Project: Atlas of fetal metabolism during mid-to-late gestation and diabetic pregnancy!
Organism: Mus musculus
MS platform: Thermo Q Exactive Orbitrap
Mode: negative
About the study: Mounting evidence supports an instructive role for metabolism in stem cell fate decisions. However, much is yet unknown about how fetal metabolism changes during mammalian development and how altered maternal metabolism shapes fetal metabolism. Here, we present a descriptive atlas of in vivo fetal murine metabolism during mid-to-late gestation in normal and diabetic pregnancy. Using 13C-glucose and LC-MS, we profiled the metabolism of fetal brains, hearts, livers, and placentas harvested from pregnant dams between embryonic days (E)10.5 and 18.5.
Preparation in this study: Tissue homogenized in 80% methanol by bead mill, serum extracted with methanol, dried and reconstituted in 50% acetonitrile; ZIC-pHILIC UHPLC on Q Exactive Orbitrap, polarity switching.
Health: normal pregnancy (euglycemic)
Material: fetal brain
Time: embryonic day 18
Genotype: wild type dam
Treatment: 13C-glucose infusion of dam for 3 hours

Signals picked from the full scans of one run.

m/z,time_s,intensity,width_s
94.9687,324,1.9e4,149
250.9845,324,1.3e4,19
171.0642,327,9.1e4,45
264.0583,327,8.1e4,29
129.0124,327,4.5e4,45
453.1628,327,4.3e4,29
184.9854,327,3.0e4,70
277.0229,327,2.7e4,19
81.0440,327,2.7e4,19
304.0505,327,2.7e4,25
116.0649,327,2.2e4,19
243.0735,327,2.0e4,28
351.0686,327,1.9e4,13
327.1271,327,1.8e4,13
475.1443,327,1.7e4,22
236.0580,327,1.7e4,22
229.0310,327,1.5e4,13
206.0648,327,1.5e4,25
266.0088,327,1.0e4,25
435.0860,331,1.5e5,29
190.9913,331,8.6e4,32
343.0507,331,8.2e4,28
191.0487,331,8.2e4,28
443.1039,331,6.3e4,19
412.1067,331,5.9e4,41
129.0329,331,5.9e4,44
187.0953,331,4.1e4,32
433.1909,331,3.1e4,32
129.0361,331,2.5e4,22
326.0582,331,2.4e4,25
171.0393,331,2.1e4,64
163.0814,331,1.7e4,22
150.0210,331,1.7e4,22
374.1463,331,1.6e4,16
365.0813,331,1.4e4,19
250.0702,334,7.3e4,25
376.1155,334,6.3e4,25
182.9552,334,6.1e4,25
175.0706,334,3.6e4,60
327.0423,334,3.2e4,19
